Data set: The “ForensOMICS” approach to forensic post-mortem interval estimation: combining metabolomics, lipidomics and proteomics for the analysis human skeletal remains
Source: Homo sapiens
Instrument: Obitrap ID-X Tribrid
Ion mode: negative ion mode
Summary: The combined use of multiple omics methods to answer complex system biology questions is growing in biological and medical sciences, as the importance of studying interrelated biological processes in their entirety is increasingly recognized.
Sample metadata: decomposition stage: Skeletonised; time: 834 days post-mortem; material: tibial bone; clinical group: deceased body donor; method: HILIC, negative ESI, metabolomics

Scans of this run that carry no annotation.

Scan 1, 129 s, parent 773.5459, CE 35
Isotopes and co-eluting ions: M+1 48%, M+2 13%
n	m/z	relative abundance
1	100.9327	3
2	158.9746	3
3	299.2569	13
4	367.2437	4
5	457.2466	3
6	463.2867	3
7	472.2946	2
8	473.2794	100
9	506.0680	2

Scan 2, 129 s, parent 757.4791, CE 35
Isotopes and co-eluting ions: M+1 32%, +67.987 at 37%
n	m/z	relative abundance
1	112.9848	9
2	121.9965	8
3	149.0560	10
4	196.9556	12
5	247.7226	11
6	299.2571	100
7	300.2609	71
8	305.7976	12
9	367.2444	44
10	368.2477	54
11	458.2858	14
12	470.0730	13
13	473.5350	13
14	622.5076	44

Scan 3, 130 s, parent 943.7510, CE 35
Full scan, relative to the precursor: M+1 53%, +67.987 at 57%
n	m/z	relative abundance
1	222.2557	5
2	258.0691	5
3	282.3215	4
4	299.2573	100
5	315.7779	5
6	321.2390	8
7	378.7166	5
8	386.9662	4
9	423.2233	4
10	621.5052	100
11	709.7456	5
12	749.4140	5
13	928.7617	5
14	943.7523	5

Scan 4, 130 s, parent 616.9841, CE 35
n	m/z	relative abundance
1	84.9901	49
2	299.2571	14
3	358.4036	9
4	375.2376	15
5	390.9748	9
6	462.2842	11
7	477.8973	8
8	480.2950	100
9	481.2970	18
10	570.3452	48
11	571.3477	20

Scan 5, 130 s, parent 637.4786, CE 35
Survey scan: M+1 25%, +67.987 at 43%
n	m/z	relative abundance
1	227.0163	5
2	299.2576	100
3	318.3418	6
4	354.3042	5
5	385.1204	6
6	504.8322	7
7	637.4786	21

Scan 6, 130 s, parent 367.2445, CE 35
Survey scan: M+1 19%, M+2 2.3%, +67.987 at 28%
n	m/z	relative abundance
1	299.2575	100
2	319.2238	3
3	321.2396	3
4	367.2448	30

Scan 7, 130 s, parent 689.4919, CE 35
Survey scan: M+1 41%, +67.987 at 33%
n	m/z	relative abundance
1	299.2572	100
2	319.2221	3
3	321.2386	6
4	367.2444	52
5	621.5049	31

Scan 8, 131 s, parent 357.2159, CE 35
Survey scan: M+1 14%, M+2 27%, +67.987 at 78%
n	m/z	relative abundance
1	62.9252	10
2	122.9518	11
3	171.1384	10
4	188.0214	10
5	226.2103	10
6	270.8744	13
7	299.2575	36
8	357.2162	100

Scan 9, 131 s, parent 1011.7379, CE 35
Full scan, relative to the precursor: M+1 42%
n	m/z	relative abundance
1	125.1176	19
2	299.2577	100
3	331.3198	19
4	367.2448	29
5	446.2842	22
6	452.1183	27
7	592.8854	28
8	621.5063	53

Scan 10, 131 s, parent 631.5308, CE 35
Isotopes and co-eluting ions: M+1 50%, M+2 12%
n	m/z	relative abundance
1	173.4068	5
2	299.2575	100

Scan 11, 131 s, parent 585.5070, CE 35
n	m/z	relative abundance
1	76.3632	18
2	80.6991	17
3	83.5434	18
4	88.1698	18
5	114.3486	18
6	122.9017	24
7	157.3639	18
8	173.4015	100
9	173.4108	91
10	176.3814	17
11	246.6375	20
12	285.2416	71
13	466.5808	17
14	508.3912	21

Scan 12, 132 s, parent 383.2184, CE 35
n	m/z	relative abundance
1	68.0973	45
2	73.0096	38
3	89.9339	41
4	132.9739	47
5	300.2611	100
6	307.3255	41

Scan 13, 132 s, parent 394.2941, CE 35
n	m/z	relative abundance
1	127.8949	82
2	257.2121	82
3	279.9645	91
4	292.8926	82
5	369.9171	100
6	387.8451	91
7	389.8219	80

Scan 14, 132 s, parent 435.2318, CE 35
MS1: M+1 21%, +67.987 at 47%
n	m/z	relative abundance
1	112.9848	32
2	124.9543	3
3	165.0401	3
4	214.1791	3
5	235.8573	3
6	266.3225	3
7	299.2574	100
8	319.2236	5
9	321.2398	6
10	367.2449	75
11	433.6861	3

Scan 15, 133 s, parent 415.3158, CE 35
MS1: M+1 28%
n	m/z	relative abundance
1	65.4077	12
2	66.4306	12
3	68.1113	14
4	84.0085	37
5	104.7260	12
6	108.1413	12
7	109.1898	13
8	173.4075	100
9	175.9408	13
10	199.6863	14

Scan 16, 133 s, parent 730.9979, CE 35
n	m/z	relative abundance
1	134.9876	100
2	178.9545	7
3	205.0980	8
4	220.9875	9
5	246.8131	8
6	250.7647	8
7	296.2811	8
8	299.9268	9
9	339.9681	9
10	462.2878	23
11	552.3385	25
12	594.3837	23
13	684.4371	22

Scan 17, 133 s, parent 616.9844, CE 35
n	m/z	relative abundance
1	84.9900	33
2	87.9895	9
3	480.2953	100
4	481.2966	39
5	509.1883	11
6	533.1104	9
7	570.3453	54
8	571.3484	20

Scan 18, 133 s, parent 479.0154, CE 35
n	m/z	relative abundance
1	69.9420	14
2	96.9597	16
3	405.1693	32
4	407.1841	99
5	443.1598	100

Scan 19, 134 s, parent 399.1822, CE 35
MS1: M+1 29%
n	m/z	relative abundance
1	82.0625	25
2	116.9275	45
3	123.0346	31
4	228.0810	22
5	232.2143	24
6	339.8475	23
7	351.8671	21
8	399.1823	100

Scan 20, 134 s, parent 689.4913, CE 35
n	m/z	relative abundance
1	123.1151	62
2	211.1134	60
3	250.0732	51
4	265.0090	58
5	285.2415	58
6	299.2569	92
7	345.7495	51
8	370.9028	53
9	444.1173	63
10	479.1702	59
11	531.6709	54
12	553.3384	100
13	673.0366	58
14	682.0604	53

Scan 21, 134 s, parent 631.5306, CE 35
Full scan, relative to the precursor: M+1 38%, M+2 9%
n	m/z	relative abundance
1	299.2575	100
2	324.2917	2

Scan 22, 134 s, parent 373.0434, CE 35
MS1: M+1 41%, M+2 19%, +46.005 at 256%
n	m/z	relative abundance
1	100.9037	22
2	123.0166	18
3	143.8564	21
4	172.1474	22
5	320.8630	18
6	327.2887	100
7	357.0128	31
8	358.9895	23
9	373.0433	28

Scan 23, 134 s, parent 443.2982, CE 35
n	m/z	relative abundance
1	102.9561	90
2	110.9751	100
3	207.2104	66
4	419.3021	81

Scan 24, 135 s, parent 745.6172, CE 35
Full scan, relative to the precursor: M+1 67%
n	m/z	relative abundance
1	84.0726	4
2	122.1588	5
3	241.7464	7
4	252.9355	8
5	274.0366	7
6	299.2575	100
7	318.0940	8
8	429.3005	9
9	462.1523	8
10	578.3599	10
11	580.0189	9

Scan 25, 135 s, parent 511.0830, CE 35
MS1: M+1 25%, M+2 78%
n	m/z	relative abundance
1	102.9562	13
2	113.0602	7
3	122.9343	7
4	225.9971	7
5	238.9301	8
6	315.0613	20
7	333.0717	44
8	391.8470	6
9	400.8610	6
10	403.1525	54
11	439.1291	52
12	465.1677	35
13	475.1063	91
14	511.0830	100

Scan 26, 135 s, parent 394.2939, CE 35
n	m/z	relative abundance
1	63.9122	81
2	76.0529	100
3	103.0546	79
4	107.0071	77
5	211.0290	81
6	243.2550	80
7	336.7351	93

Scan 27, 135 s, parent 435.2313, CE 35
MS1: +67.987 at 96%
n	m/z	relative abundance
1	83.9140	29
2	92.9765	33
3	108.9574	30
4	187.0623	35
5	203.1755	35
6	299.2573	82
7	367.2445	100
8	419.2422	29

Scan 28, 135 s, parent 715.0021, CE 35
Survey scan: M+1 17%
n	m/z	relative abundance
1	134.9875	100
2	135.0615	21
3	311.3416	21
4	376.2670	21
5	386.7166	20
6	475.7777	19
7	482.2914	19
8	598.0331	27

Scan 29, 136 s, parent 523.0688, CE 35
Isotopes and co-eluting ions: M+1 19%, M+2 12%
n	m/z	relative abundance
1	74.9875	5
2	96.9594	15
3	166.0518	5
4	184.9448	5
5	214.1995	5
6	242.0559	9
7	405.1687	42
8	407.1839	21
9	441.1443	13
10	443.1631	7
11	474.8109	6
12	487.0923	10
13	509.1593	5
14	523.0717	100

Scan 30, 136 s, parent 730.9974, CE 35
n	m/z	relative abundance
1	100.9334	13
2	110.1193	9
3	115.9204	9
4	134.9875	100
5	158.9753	10
6	166.8496	8
7	211.9983	9
8	220.9867	17
9	321.0297	7
10	374.3007	9
11	462.2876	21
12	552.3365	20
13	594.3872	12
14	684.4366	23

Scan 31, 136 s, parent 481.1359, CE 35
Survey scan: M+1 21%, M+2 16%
n	m/z	relative abundance
1	73.9863	3
2	102.1388	3
3	107.1036	3
4	126.9131	3
5	130.9046	3
6	218.7879	3
7	312.9754	3
8	399.3154	3
9	401.8230	3
10	407.1836	33
11	443.1602	14
12	445.1592	13
13	478.5755	3
14	481.1347	100

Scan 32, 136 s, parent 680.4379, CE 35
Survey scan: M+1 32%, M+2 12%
n	m/z	relative abundance
1	87.9541	2
2	96.9593	2
3	150.8771	2
4	296.9173	2
5	310.1030	2
6	328.2874	2
7	379.0992	2
8	536.8463	2
9	550.8659	2
10	635.4171	5
11	680.4382	100

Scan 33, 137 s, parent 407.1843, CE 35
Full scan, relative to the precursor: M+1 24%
n	m/z	relative abundance
1	132.1217	3
2	154.1433	3
3	186.9289	4
4	190.0256	4
5	206.1502	4
6	218.0206	3
7	227.0328	4
8	241.0490	5
9	242.0565	7
10	253.0493	4
11	270.0503	6
12	333.2614	3
13	399.9536	3
14	407.1841	100

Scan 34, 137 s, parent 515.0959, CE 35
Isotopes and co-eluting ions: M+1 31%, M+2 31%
n	m/z	relative abundance
1	174.9550	27
2	187.1140	4
3	228.8929	4
4	242.0575	8
5	242.9417	7
6	243.0649	7
7	403.1526	5
8	405.1693	15
9	417.0436	4
10	441.1454	52
11	443.1432	23
12	477.1215	44
13	479.1191	100
14	515.0949	67

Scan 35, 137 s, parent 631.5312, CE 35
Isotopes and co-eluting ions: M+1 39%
n	m/z	relative abundance
1	104.8469	9
2	128.0942	7
3	128.9352	8
4	299.2574	100
5	407.2797	11
6	428.0743	9

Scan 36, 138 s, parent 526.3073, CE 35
n	m/z	relative abundance
1	153.1954	14
2	299.2585	13
3	408.1878	100
4	424.4952	13
5	444.1650	41
6	446.1599	26

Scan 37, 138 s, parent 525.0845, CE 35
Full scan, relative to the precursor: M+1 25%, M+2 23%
n	m/z	relative abundance
1	122.9566	2
2	122.9624	2
3	196.8191	2
4	236.9648	2
5	258.2185	2
6	316.3479	2
7	405.1689	2
8	407.1845	47
9	443.1611	30
10	445.1594	8
11	489.1079	6
12	525.0851	100

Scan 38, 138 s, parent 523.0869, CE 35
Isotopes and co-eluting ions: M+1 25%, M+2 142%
n	m/z	relative abundance
1	78.9184	2
2	96.9593	2
3	117.0252	2
4	137.9725	2
5	173.8185	2
6	272.0669	3
7	315.2968	2
8	405.1678	11
9	407.1843	56
10	441.1460	5
11	443.1609	37
12	487.1107	7
13	516.5037	2
14	523.0853	100

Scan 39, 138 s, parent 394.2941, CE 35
n	m/z	relative abundance
1	99.0834	100
2	242.8322	97
3	364.3287	99

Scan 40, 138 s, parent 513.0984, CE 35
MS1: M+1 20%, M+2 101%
n	m/z	relative abundance
1	72.9279	4
2	242.0572	9
3	243.0647	7
4	270.0519	5
5	288.0799	3
6	322.3606	3
7	330.8151	3
8	387.1578	4
9	403.1520	5
10	405.1687	18
11	413.1507	3
12	441.1454	54
13	477.1221	100
14	513.0983	75

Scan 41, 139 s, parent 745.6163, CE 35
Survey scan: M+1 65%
n	m/z	relative abundance
1	88.0457	6
2	122.8388	14
3	124.9082	9
4	131.0998	10
5	143.0831	10
6	147.9578	11
7	157.1494	12
8	195.2488	16
9	226.9462	12
10	299.2573	100
11	308.9133	14
12	319.6848	14
13	373.9932	13
14	740.0580	16

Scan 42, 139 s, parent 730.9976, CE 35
n	m/z	relative abundance
1	85.0665	16
2	100.9336	22
3	134.9876	100
4	153.1547	17
5	158.9756	22
6	234.9923	22
7	268.9877	16
8	331.0130	17
9	462.2874	37
10	544.9688	17
11	552.3328	34
12	556.9042	18
13	594.3846	24
14	684.4337	45

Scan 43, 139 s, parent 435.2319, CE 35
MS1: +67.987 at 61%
n	m/z	relative abundance
1	65.0718	24
2	67.8839	24
3	70.9921	28
4	82.9724	24
5	135.9230	24
6	299.2574	91
7	303.2238	27
8	341.2563	25
9	367.2447	100

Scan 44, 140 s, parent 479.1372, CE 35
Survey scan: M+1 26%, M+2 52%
n	m/z	relative abundance
1	104.9626	8
2	227.0763	9
3	227.8634	8
4	240.0362	9
5	242.0577	10
6	270.0520	9
7	274.9007	7
8	367.6941	9
9	407.1846	44
10	443.1607	63
11	479.1379	100

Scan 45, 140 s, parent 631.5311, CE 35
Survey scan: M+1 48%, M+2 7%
n	m/z	relative abundance
1	123.0262	3
2	136.0125	3
3	253.2523	8
4	299.2575	100
5	300.9713	4
6	302.1027	3
7	307.9128	3
8	321.8653	3
9	335.8545	4
10	343.2135	3
11	529.4133	4

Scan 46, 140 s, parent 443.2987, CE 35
n	m/z	relative abundance
1	102.9561	54
2	110.9749	58
3	112.9849	45
4	113.0238	55
5	166.8132	52
6	238.8697	55
7	238.9302	55
8	242.0570	93
9	255.8272	43
10	270.0513	100
11	299.2581	53
12	347.8712	43
13	407.1833	72
14	428.0340	81

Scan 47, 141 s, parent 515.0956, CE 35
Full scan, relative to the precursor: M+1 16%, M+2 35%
n	m/z	relative abundance
1	116.0864	12
2	146.9605	13
3	148.8410	13
4	174.9551	73
5	242.9423	29
6	310.8663	13
7	310.9292	13
8	405.1693	13
9	441.1448	45
10	443.1428	29
11	443.7448	11
12	477.1226	57
13	479.1186	84
14	515.0966	100

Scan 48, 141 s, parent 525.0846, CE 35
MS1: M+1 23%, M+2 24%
n	m/z	relative abundance
1	122.9274	2
2	131.9382	2
3	257.0436	2
4	304.2164	2
5	407.1840	43
6	443.1281	3
7	443.1607	27
8	445.1588	10
9	489.1085	4
10	525.0847	100

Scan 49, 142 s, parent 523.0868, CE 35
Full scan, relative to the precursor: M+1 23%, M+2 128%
n	m/z	relative abundance
1	87.0655	3
2	110.1263	3
3	182.0488	5
4	241.7409	3
5	405.1702	6
6	407.1850	49
7	443.1620	35
8	487.1141	4
9	523.0878	100

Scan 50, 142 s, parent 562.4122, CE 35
n	m/z	relative abundance
1	96.9594	7
2	211.8427	3
3	326.0988	3
4	355.2328	3
5	368.4416	3
6	372.1924	3
7	372.9051	3
8	406.1710	5
9	415.0764	4
10	488.0940	5
11	517.3912	5
12	524.0717	8
13	526.0699	8
14	562.4117	100

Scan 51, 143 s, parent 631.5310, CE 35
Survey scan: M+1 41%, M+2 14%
n	m/z	relative abundance
1	85.0492	4
2	155.0639	4
3	168.9147	4
4	253.2510	5
5	299.2576	100
6	570.7607	5

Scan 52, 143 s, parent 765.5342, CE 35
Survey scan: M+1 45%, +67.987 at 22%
n	m/z	relative abundance
1	178.8198	6
2	231.1721	6
3	261.9339	6
4	290.1887	5
5	334.6577	6
6	411.2596	8
7	476.3828	23
8	494.3929	20
9	524.4033	14
10	553.5090	6
11	601.4089	6
12	629.5185	9
13	671.2328	6
14	719.5293	100

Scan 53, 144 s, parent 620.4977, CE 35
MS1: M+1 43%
n	m/z	relative abundance
1	110.0718	8
2	154.0615	12
3	576.5089	5
4	620.4979	100

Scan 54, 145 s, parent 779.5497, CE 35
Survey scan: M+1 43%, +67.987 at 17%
n	m/z	relative abundance
1	122.9192	7
2	151.8425	8
3	188.9781	9
4	386.0278	8
5	419.4805	8
6	458.4429	9
7	476.3838	28
8	494.3942	39
9	524.4023	16
10	542.6409	8
11	623.0167	8
12	634.9094	8
13	709.6328	9
14	733.5450	100

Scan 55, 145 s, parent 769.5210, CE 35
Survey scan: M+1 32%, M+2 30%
n	m/z	relative abundance
1	112.9848	48
2	256.2363	27
3	258.2349	26
4	279.0834	24
5	282.7871	25
6	292.7046	24
7	352.1496	24
8	476.3847	34
9	494.3958	47
10	640.0300	24
11	720.6662	26
12	731.5336	39
13	733.5447	100
14	769.5192	61

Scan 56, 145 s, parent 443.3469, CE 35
n	m/z	relative abundance
1	102.9562	100
2	110.9753	54
3	112.9849	58
4	196.9811	39
5	238.9308	55
6	242.0573	55
7	270.0524	82
8	291.1761	42
9	356.4182	45
10	408.2440	42

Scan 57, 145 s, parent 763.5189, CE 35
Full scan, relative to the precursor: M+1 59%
n	m/z	relative abundance
1	121.8462	3
2	122.9211	3
3	151.0865	10
4	170.9988	4
5	192.8103	4
6	411.2594	5
7	415.7325	4
8	429.2039	4
9	492.3783	27
10	522.3868	7
11	588.8515	5
12	627.5176	27
13	717.5135	100
14	717.5694	13

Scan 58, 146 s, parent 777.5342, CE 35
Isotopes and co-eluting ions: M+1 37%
n	m/z	relative abundance
1	130.0867	6
2	151.0866	15
3	209.2075	7
4	227.9957	5
5	346.1322	7
6	391.2941	8
7	435.4101	6
8	446.6990	6
9	474.3676	11
10	478.1783	6
11	492.3785	39
12	508.3013	6
13	522.3879	15
14	731.5289	100

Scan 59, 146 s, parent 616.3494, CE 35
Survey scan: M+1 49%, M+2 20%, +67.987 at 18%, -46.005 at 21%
n	m/z	relative abundance
1	83.9680	6
2	89.9907	6
3	91.0198	6
4	160.0999	6
5	204.0767	6
6	327.0328	6
7	327.8497	6
8	375.2373	6
9	463.2863	9
10	480.2954	32
11	481.2975	100
12	555.3209	7
13	571.3472	83
14	611.7562	7

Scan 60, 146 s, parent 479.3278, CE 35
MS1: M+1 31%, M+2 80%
n	m/z	relative abundance
1	68.9038	3
2	78.9584	14
3	99.9176	3
4	122.8727	3
5	130.1175	3
6	137.1513	3
7	228.9479	3
8	242.0569	11
9	270.0518	10
10	342.7161	3
11	357.0699	3
12	407.1818	5
13	443.1597	13
14	479.3271	100

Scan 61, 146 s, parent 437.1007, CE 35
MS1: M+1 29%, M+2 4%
n	m/z	relative abundance
1	421.0698	44
2	422.0775	40
3	437.1008	100

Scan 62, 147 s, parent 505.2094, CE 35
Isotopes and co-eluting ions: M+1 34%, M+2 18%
n	m/z	relative abundance
1	71.0401	2
2	164.9261	4
3	181.1276	2
4	259.0813	5
5	285.8887	2
6	325.2527	3
7	421.0691	8
8	422.0772	11
9	437.1006	39
10	439.1757	2
11	441.1932	100
12	459.2039	8
13	471.2611	2
14	493.9479	2

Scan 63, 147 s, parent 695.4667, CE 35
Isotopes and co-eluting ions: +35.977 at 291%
n	m/z	relative abundance
1	86.1093	34
2	122.8848	42
3	125.9003	33
4	147.1245	32
5	147.8168	34
6	282.9606	37
7	304.9807	32
8	307.0239	32
9	474.9780	40
10	607.4487	34
11	695.4595	100

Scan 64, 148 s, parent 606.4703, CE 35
n	m/z	relative abundance
1	100.9331	28
2	103.1381	15
3	259.7221	13
4	292.1982	21
5	306.7856	14
6	320.8409	15
7	326.1853	20
8	327.2167	23
9	418.9236	13
10	427.8597	15
11	453.1966	15
12	473.6805	13
13	531.4066	100
14	598.5566	14

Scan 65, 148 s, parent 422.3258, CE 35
n	m/z	relative abundance
1	75.9383	17
2	85.0573	23
3	114.1399	16
4	122.9132	17
5	171.1613	20
6	231.9786	18
7	244.0087	100
8	354.7732	18
9	376.1055	49

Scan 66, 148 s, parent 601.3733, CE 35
n	m/z	relative abundance
1	79.0103	83
2	81.0395	81
3	101.9774	84
4	196.2278	97
5	223.0419	91
6	288.2218	84
7	290.1877	100
8	346.7464	82
9	522.5414	96

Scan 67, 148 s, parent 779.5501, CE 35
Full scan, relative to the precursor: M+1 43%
n	m/z	relative abundance
1	130.0864	6
2	151.0863	6
3	168.1130	5
4	186.1244	5
5	427.8372	5
6	476.3838	13
7	477.3855	19
8	494.3947	10
9	495.3973	21
10	525.4059	7
11	603.7675	6
12	635.0789	4
13	636.9658	5
14	734.5477	100

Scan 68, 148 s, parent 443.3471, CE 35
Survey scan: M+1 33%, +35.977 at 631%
n	m/z	relative abundance
1	92.8952	45
2	102.9562	100
3	110.9751	73
4	131.9326	51
5	178.9890	43
6	238.9303	62
7	343.2819	43
8	347.9877	46
9	397.1901	43
10	411.9204	49

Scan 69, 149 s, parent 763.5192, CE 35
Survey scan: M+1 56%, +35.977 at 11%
n	m/z	relative abundance
1	151.0867	19
2	168.1132	6
3	247.8877	6
4	319.1180	6
5	322.2739	6
6	453.9175	6
7	474.3663	10
8	492.3773	33
9	512.1774	6
10	522.3895	17
11	605.4200	6
12	627.5177	46
13	717.5134	100
14	717.5707	27

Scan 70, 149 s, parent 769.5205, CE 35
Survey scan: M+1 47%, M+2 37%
n	m/z	relative abundance
1	113.0169	10
2	130.0867	22
3	141.8441	13
4	151.0864	16
5	198.1214	14
6	290.2549	18
7	348.1222	19
8	476.3834	29
9	494.3944	18
10	679.4742	26
11	723.5259	47
12	731.5314	31
13	733.5455	100
14	769.5170	86

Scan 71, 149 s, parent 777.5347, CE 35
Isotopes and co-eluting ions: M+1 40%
n	m/z	relative abundance
1	130.0864	5
2	151.0866	13
3	168.1130	5
4	186.1236	6
5	199.1809	3
6	227.9659	2
7	322.2734	6
8	371.4598	3
9	425.2734	4
10	474.3681	9
11	492.3783	29
12	522.3890	15
13	731.5294	100

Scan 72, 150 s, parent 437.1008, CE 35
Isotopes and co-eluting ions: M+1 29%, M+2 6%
n	m/z	relative abundance
1	421.0698	49
2	422.0776	43
3	437.1009	100

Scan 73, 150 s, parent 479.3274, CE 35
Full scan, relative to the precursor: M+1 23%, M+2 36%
n	m/z	relative abundance
1	78.9584	9
2	115.9513	2
3	124.0218	1
4	162.0320	2
5	205.1581	2
6	277.7169	2
7	285.1251	1
8	344.3986	2
9	433.3299	3
10	479.3273	100

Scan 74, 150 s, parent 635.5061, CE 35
n	m/z	relative abundance
1	101.0126	53
2	192.1581	53
3	241.1794	63
4	242.3071	57
5	268.0405	73
6	303.2315	100

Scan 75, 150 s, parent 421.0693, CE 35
n	m/z	relative abundance
1	86.9944	29
2	89.0237	52
3	94.0726	31
4	96.9857	30
5	129.1468	31
6	137.1480	30
7	148.9561	63
8	172.8041	30
9	320.0166	29
10	357.2824	53
11	375.2717	100

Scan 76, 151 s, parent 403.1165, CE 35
n	m/z	relative abundance
1	79.9988	10
2	122.9470	11
3	140.1572	10
4	203.1223	13
5	226.9980	11
6	358.3605	12
7	373.0702	16
8	388.0936	50
9	394.3732	11
10	403.1165	100

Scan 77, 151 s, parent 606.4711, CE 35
n	m/z	relative abundance
1	100.9331	47
2	158.9744	32
3	209.1171	47
4	216.8305	22
5	263.9623	23
6	327.2154	43
7	531.4074	100
8	541.5355	26
9	577.4904	24
10	606.4801	54

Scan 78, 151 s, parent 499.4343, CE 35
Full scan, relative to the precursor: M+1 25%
n	m/z	relative abundance
1	78.0772	3
2	83.0915	3
3	88.8843	3
4	108.0580	3
5	122.9529	3
6	148.8571	3
7	171.1014	4
8	174.0134	3
9	255.2309	8
10	453.3485	5
11	499.4347	100

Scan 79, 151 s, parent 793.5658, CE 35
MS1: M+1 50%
n	m/z	relative abundance
1	94.0921	3
2	102.0308	3
3	104.9176	3
4	116.0709	5
5	145.0268	4
6	155.1797	4
7	168.1131	8
8	504.4139	20
9	522.4260	21
10	625.0402	6
11	728.4390	6
12	747.5604	100

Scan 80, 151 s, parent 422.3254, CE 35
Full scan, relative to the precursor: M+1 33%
n	m/z	relative abundance
1	89.0240	16
2	95.9027	14
3	108.9794	15
4	132.0718	16
5	141.1305	15
6	244.0088	100
7	256.8609	16
8	376.1057	71

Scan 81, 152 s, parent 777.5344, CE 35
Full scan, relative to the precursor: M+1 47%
n	m/z	relative abundance
1	151.0867	7
2	168.1131	5
3	186.1234	5
4	199.1790	3
5	476.3839	17
6	494.3953	19
7	522.4260	6
8	524.4054	13
9	552.4365	4
10	595.1133	3
11	596.8002	4
12	672.4097	3
13	733.5463	100
14	770.9691	3

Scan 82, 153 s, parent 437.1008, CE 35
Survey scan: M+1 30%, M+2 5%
n	m/z	relative abundance
1	421.0697	38
2	422.0775	36
3	437.1008	100

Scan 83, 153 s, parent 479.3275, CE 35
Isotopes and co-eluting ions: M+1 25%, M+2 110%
n	m/z	relative abundance
1	78.9583	7
2	162.0618	6
3	378.2158	5
4	389.6523	6
5	395.8116	5
6	433.3277	8
7	434.0683	5
8	479.3271	100

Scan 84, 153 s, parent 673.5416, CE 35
n	m/z	relative abundance
1	118.0061	26
2	138.9437	24
3	146.8471	22
4	237.0515	25
5	237.0988	25
6	267.2682	100
7	269.2837	62
8	303.8808	26
9	354.3216	23
10	366.2077	22
11	391.1733	25
12	452.6752	25

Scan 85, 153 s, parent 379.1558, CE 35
n	m/z	relative abundance
1	116.9279	11
2	146.9603	38
3	164.1676	4
4	174.9550	100
5	242.9419	20
6	267.8621	5
7	293.1300	4
8	301.8474	5
9	379.1565	12

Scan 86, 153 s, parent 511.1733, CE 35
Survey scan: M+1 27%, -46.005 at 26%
n	m/z	relative abundance
1	102.9562	10
2	173.1156	7
3	225.9980	7
4	228.0144	14
5	245.0113	9
6	305.1496	6
7	315.0610	30
8	333.0715	100
9	338.7976	6
10	465.1683	76

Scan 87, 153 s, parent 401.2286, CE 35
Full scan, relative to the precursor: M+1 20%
n	m/z	relative abundance
1	112.9850	100
2	121.8682	51
3	143.8167	41
4	153.9460	42
5	269.1422	43
6	325.0880	53
7	357.3100	53

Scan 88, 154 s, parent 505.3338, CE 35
n	m/z	relative abundance
1	89.9884	4
2	95.9517	6
3	96.9595	8
4	231.0679	7
5	252.1729	5
6	254.1375	4
7	256.2355	6
8	259.0819	5
9	363.3236	4
10	437.0993	5
11	441.1937	100
12	459.2037	10
13	505.3333	71

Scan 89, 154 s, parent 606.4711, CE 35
n	m/z	relative abundance
1	98.1109	49
2	100.9330	49
3	115.9199	58
4	122.9359	49
5	158.9745	65
6	171.1016	100
7	319.8720	60
8	327.2152	92
9	334.2460	57
10	440.0161	55
11	448.0695	56
12	475.1206	49
13	570.2141	53
14	602.0046	54

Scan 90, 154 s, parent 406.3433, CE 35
n	m/z	relative abundance
1	80.9646	88
2	119.0564	27
3	122.9508	38
4	332.2685	100

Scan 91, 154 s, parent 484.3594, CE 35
n	m/z	relative abundance
1	79.0800	66
2	111.0807	95
3	112.9847	73
4	130.1138	57
5	139.9264	57
6	150.1435	59
7	211.9074	60
8	220.1933	54
9	250.8129	58
10	254.8303	56
11	255.2315	100
12	275.3054	54
13	439.2825	87
14	449.7209	54
